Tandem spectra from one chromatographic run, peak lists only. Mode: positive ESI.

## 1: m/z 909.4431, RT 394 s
S (>30%): m/z 909.449
M (5-30%): m/z 89.061,119.083,133.102,171.114,188.113,210.116,211.098,227.202,228.204,241.213,352.232,549.314,609.347,610.338,652.937,669.365,670.337,729.382,730.377,731.395,768.434,789.348,789.402,790.407,810.554,849.366,849.417,850.429,905.492,906.514,906.596,907.587
W (<5%): m/z 199.148,489.301,838.209

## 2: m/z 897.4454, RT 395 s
S (>30%): m/z 897.449
M (5-30%): m/z 597.337,657.366,777.411,837.429,895.467
W (<5%): m/z 89.058,119.088,133.089,145.099,157.098,159.118,187.140,199.148,395.281,477.305,515.336,535.344,537.323,598.343,655.375,656.377,658.367,715.400,717.387,718.392,775.419,776.425,835.474,838.437,840.428,893.505,893.573,894.487,894.579,895.570

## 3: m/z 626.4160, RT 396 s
S (>30%): m/z 623.032
M (5-30%): m/z 89.058,133.084,177.110,241.220,246.920,325.278,478.984,541.005,624.034,624.381,624.873,626.413
W (<5%): m/z 87.040,102.066,121.061,247.933,253.214,267.942,394.973,443.689,477.992,541.997,622.033,623.346

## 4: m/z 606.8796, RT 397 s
S (>30%): m/z 85.102,121.063,291.229,495.256,604.399,604.900,606.888
M (5-30%): m/z 89.058,102.068,120.894,133.084,144.079,147.078,149.045,161.084,173.136,177.117,199.124,203.109,224.118,232.131,244.154,254.143,287.143,287.233,325.269,363.713,407.197,423.324,431.286,473.260,503.325,598.406,603.370,603.702,603.875

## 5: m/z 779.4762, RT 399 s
S (>30%): m/z 779.473
M (5-30%): m/z 227.198,228.204,775.517,776.540,777.499
W (<5%): m/z 89.055,117.068,133.081,149.131,155.099,159.119,161.133,166.093,177.110,250.134,256.224,261.229,285.219,357.290,367.229,405.268,481.293,515.826,541.289,579.310,585.318,646.351,663.342,678.830,682.763,700.443,721.373,723.395,776.940,777.934

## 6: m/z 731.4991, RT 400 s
S (>30%): m/z 227.200
M (5-30%): m/z 89.060,228.204,731.498
W (<5%): m/z 133.085,145.100,177.111,254.221,356.268

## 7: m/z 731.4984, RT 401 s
S (>30%): m/z 227.200
M (5-30%): m/z 133.086,228.204,731.500
W (<5%): m/z 89.059,205.106

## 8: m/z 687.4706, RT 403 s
S (>30%): m/z 227.200
M (5-30%): m/z 228.203,687.473
W (<5%): m/z 89.058,133.084

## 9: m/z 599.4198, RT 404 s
S (>30%): m/z 227.200
M (5-30%): m/z 228.203,599.419
W (<5%): m/z 133.083,177.111,553.392

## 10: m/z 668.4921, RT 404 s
S (>30%): m/z 133.085,227.200,307.261,325.275,427.281,487.302,547.328,607.346,665.383,668.494
M (5-30%): m/z 81.071,89.058,124.082,131.087,135.119,161.130,175.151,199.134,225.182,228.202,255.229,285.260,308.271,350.193,367.260,393.220,485.324,488.309,548.325,582.049,605.368,608.342,609.353,633.461,666.382,666.870

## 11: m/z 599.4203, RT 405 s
S (>30%): m/z 227.201
M (5-30%): m/z 133.085,228.203,599.419

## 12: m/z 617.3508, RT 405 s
S (>30%): m/z 227.928,245.935,287.947,289.942,393.967,477.989,540.004,617.354
M (5-30%): m/z 89.059,185.949,212.917,229.919,241.945,243.940,246.922,247.935,248.918,255.229,267.940,269.935,274.931,285.954,290.011,290.927,291.937,311.946,331.955,349.967,353.958,373.962,413.972,415.971,455.989,475.991,558.015,614.485

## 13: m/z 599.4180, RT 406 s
S (>30%): m/z 227.200
M (5-30%): m/z 228.203,599.419
W (<5%): m/z 89.059,133.087,255.236

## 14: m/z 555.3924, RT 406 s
S (>30%): m/z 227.200
M (5-30%): m/z 228.203,255.228,553.301,555.392
W (<5%): m/z 89.059,133.085,177.108

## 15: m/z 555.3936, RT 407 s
S (>30%): m/z 227.200
M (5-30%): m/z 228.203,255.229,553.297,553.328,555.394
W (<5%): m/z 133.087,509.364

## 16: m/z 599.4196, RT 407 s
S (>30%): m/z 227.200
M (5-30%): m/z 228.204,599.417
W (<5%): m/z 133.084,255.231

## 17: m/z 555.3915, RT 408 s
S (>30%): m/z 227.200
M (5-30%): m/z 228.203,555.393
W (<5%): m/z 133.087,255.231

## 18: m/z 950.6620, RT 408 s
S (>30%): m/z 255.232,950.664
M (5-30%): m/z 89.059,133.084,177.110,256.236,283.264
W (<5%): m/z 257.237,299.253,933.643

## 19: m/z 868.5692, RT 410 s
S (>30%): m/z 868.569
M (5-30%): m/z 255.232,256.234
W (<5%): m/z 257.238,639.361,864.613,865.611

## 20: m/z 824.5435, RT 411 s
S (>30%): m/z 824.543
M (5-30%): m/z 255.232,256.235
W (<5%): m/z 257.238,595.332,820.587,821.596

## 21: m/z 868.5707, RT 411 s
S (>30%): m/z 868.570
M (5-30%): m/z 255.232,256.236
W (<5%): m/z 89.057,133.085,257.236,639.359,864.621,865.615

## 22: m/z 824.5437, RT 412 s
S (>30%): m/z 824.545
M (5-30%): m/z 255.232,256.235,820.592
W (<5%): m/z 257.238,595.332,821.592

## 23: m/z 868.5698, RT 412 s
S (>30%): m/z 868.570
M (5-30%): m/z 255.233,256.233
W (<5%): m/z 133.085,257.238,639.358,864.613,865.620,866.630

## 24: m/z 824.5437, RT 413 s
S (>30%): m/z 824.544
M (5-30%): m/z 255.233,256.235
W (<5%): m/z 89.059,133.084,257.237,595.332,820.586,821.589

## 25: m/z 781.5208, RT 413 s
S (>30%): m/z 779.514
M (5-30%): m/z 781.522

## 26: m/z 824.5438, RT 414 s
S (>30%): m/z 824.544
M (5-30%): m/z 255.233,256.238
W (<5%): m/z 89.058,133.083,257.240,595.329,820.591,821.593

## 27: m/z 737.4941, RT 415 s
S (>30%): m/z 735.488
M (5-30%): m/z 737.494

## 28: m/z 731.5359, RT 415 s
S (>30%): m/z 255.231
M (5-30%): m/z 133.085,256.235,713.506,731.535
W (<5%): m/z 89.059

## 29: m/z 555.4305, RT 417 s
S (>30%): m/z 255.232
M (5-30%): m/z 256.235,537.400,555.430
W (<5%): m/z 538.405

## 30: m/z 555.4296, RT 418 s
S (>30%): m/z 255.231
M (5-30%): m/z 256.235,537.401,555.429
W (<5%): m/z 133.085,538.403

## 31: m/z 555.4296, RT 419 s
S (>30%): m/z 255.232
M (5-30%): m/z 256.235,537.401,555.430
W (<5%): m/z 89.060,133.086,538.404

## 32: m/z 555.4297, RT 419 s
S (>30%): m/z 255.232
M (5-30%): m/z 256.235,537.400,538.403,555.429
W (<5%): m/z 133.085

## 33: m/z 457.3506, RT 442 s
S (>30%): m/z 457.352
M (5-30%): m/z 177.111,283.265,307.260
W (<5%): m/z 95.090,100.116,133.090,137.133,149.127,155.101,171.112,213.186,219.212,258.202,284.244,285.250,321.277,334.159,335.260,383.246,389.122,400.322,424.150,441.390,450.835,455.389

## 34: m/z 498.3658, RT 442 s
S (>30%): m/z 283.262
M (5-30%): m/z 89.058,133.086,177.110,284.268,495.324
W (<5%): m/z 135.116,239.234,351.242,479.390

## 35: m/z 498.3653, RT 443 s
S (>30%): m/z 283.262
M (5-30%): m/z 89.059,133.084,166.094,177.113,284.264,496.345
W (<5%): m/z 239.241,261.260,492.335,492.834,495.331

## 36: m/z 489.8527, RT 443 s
S (>30%): m/z 283.263
M (5-30%): m/z 81.074,89.058,109.098,133.086,171.137,177.121,284.265,488.301
W (<5%): m/z 83.084,95.089,115.073,155.140,163.147,205.198,210.119,221.138,223.095,237.216,255.210,333.188,384.390,416.252,468.844,487.288

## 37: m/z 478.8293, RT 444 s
S (>30%): m/z 283.262
M (5-30%): m/z 89.058,133.084,239.239,284.266
W (<5%): m/z 95.087,177.108,210.116,240.240,285.266

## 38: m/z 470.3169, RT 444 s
S (>30%): m/z 283.262,284.265
M (5-30%): m/z 89.060,133.084,227.013,239.236,240.238,283.233,329.732,470.321
W (<5%): m/z 79.056,85.106,95.082,98.103,112.935,121.098,146.088,161.132,166.084,188.102,243.147,281.954,283.056,285.238,285.269,307.724,308.270,343.665,352.219,363.149,378.218,411.268,451.349,467.291

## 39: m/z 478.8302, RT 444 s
S (>30%): m/z 283.263
M (5-30%): m/z 89.058,95.084,133.084,284.269
W (<5%): m/z 87.045,144.078,177.111,239.237

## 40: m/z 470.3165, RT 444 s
S (>30%): m/z 283.263,284.267
M (5-30%): m/z 89.060,109.101,111.078,117.092,123.113,154.167,177.116,179.180,199.128,210.120,232.131,239.147,239.234
W (<5%): m/z 81.068,87.042,100.122,144.076,155.102,188.101,219.214,221.231,222.146,254.145,269.158,281.790,283.797,285.271,329.718,348.333,351.230,415.350,453.328,455.303,467.240

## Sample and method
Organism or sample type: Homo sapiens
Acquired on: maXis
Study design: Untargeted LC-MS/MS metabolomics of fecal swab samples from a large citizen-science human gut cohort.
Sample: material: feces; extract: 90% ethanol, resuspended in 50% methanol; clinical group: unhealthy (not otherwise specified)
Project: AmericanGut3K dataset
Accession: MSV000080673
